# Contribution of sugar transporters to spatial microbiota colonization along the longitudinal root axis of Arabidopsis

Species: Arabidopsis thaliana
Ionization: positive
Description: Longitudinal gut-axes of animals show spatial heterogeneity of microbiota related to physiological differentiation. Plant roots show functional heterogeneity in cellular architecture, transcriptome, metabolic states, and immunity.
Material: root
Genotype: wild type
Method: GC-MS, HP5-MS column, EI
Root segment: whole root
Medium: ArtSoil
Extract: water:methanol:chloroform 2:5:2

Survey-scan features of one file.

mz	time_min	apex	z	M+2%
243.124	18.37	6.6e3	-	-
271.119	18.37	6.2e3	-	-
117.038	18.37	5.0e3	-	-
257.106	18.37	4.2e3	-	-
94.043	18.37	4.0e3	-	-
133.049	18.37	3.8e3	-	-
184.087	18.37	3.8e3	-	-
217.106	18.37	2.7e4	1	12
182.077	18.37	2.6e4	-	-
283.120	18.37	9.3e3	1	13
129.071	18.37	5.9e3	-	-
129.037	18.37	4.2e3	-	-
167.053	18.37	4.0e3	-	-
301.128	18.37	3.9e3	-	-
133.015	18.37	3.8e3	-	-
331.159	18.40	8.4e3	1	20
233.103	18.40	3.7e3	1	-
197.065	18.41	8.1e3	1	-
270.113	18.41	5.3e3	-	-
315.105	18.43	3.4e4	1	14
299.074	18.43	2.8e4	1	15
387.145	18.43	2.0e4	1	-
389.132	18.43	9.3e3	1	18
343.158	18.43	3.6e3	1	-
221.086	18.43	3.8e3	-	-
217.107	18.46	3.5e4	1	10
105.034	18.46	2.1e4	1	-
179.054	18.46	3.7e3	1	-
77.034	18.46	5.9e3	-	-
91.054	18.47	3.6e3	-	-
78.031	18.51	3.6e3	-	-
295.105	18.52	3.2e4	1	18
207.034	18.52	2.6e4	1	15
281.053	18.52	2.5e4	1	17
369.124	18.52	2.3e4	1	25
341.021	18.52	6.5e3	1	24
267.005	18.52	3.8e3	-	-
355.072	18.53	8.1e3	1	29
217.098	18.65	8.9e3	-	-
360.150	18.65	7.0e3	-	-
520.229	18.65	5.5e3	1	25
401.173	18.65	3.6e3	1	-
430.178	18.65	1.0e4	1	19
401.177	18.65	3.7e3	1	-
77.027	18.69	4.3e3	-	-
78.034	18.72	4.5e3	-	-
165.129	18.77	5.6e3	1	-
204.101	18.84	1.6e4	-	-
361.170	18.84	1.1e4	1	16
166.069	18.85	1.9e4	1	-
78.037	18.86	4.7e3	-	-
204.100	18.89	3.1e4	1	10
273.135	18.92	1.8e4	1	9
117.072	18.92	1.0e4	-	-
97.101	18.92	9.5e3	1	-
83.085	18.92	7.7e3	-	-
401.382	18.92	7.4e3	1	8
69.069	18.92	7.4e3	-	-
257.104	18.92	6.5e3	1	-
111.117	18.92	6.3e3	-	-
93.037	18.92	6.2e3	1	9
103.057	18.92	6.1e3	-	-
155.088	18.92	5.2e3	-	-
71.086	18.92	5.2e3	-	-
89.042	18.92	4.8e3	1	-
77.028	18.92	4.7e3	-	-
274.136	18.92	3.9e3	-	-
231.120	18.92	3.7e3	-	-
101.041	18.92	3.7e3	-	-
363.184	18.92	1.5e4	1	18
191.092	18.92	1.1e4	-	-
157.069	18.92	9.7e3	-	-
319.159	18.92	8.4e3	1	18
245.137	18.92	4.8e3	-	-
183.084	18.92	4.6e3	1	-
189.079	18.92	4.5e3	-	-
78.038	18.96	5.2e3	-	-
172.116	18.99	2.6e4	1	-
169.069	18.99	1.4e4	1	-
243.123	18.99	1.2e4	1	-
271.119	18.99	1.1e4	1	-
129.072	18.99	1.1e4	-	-
191.092	18.99	1.0e4	-	-
319.159	18.99	7.9e3	1	15
129.037	18.99	7.5e3	-	-
103.057	18.99	6.2e3	-	-
117.038	18.99	5.4e3	-	-
133.015	18.99	5.1e3	-	-
200.111	18.99	5.0e3	-	-
331.158	18.99	4.4e3	-	-
305.143	18.99	4.2e3	-	-
289.152	18.99	4.1e3	1	-
229.109	18.99	4.0e3	-	-
184.080	18.99	3.8e3	1	-
84.081	18.99	1.5e4	-	-
189.078	18.99	7.0e3	-	-
100.075	18.99	4.4e3	-	-
82.066	18.99	4.2e3	-	-
157.069	18.99	4.2e3	-	-
133.047	18.99	4.0e3	-	-
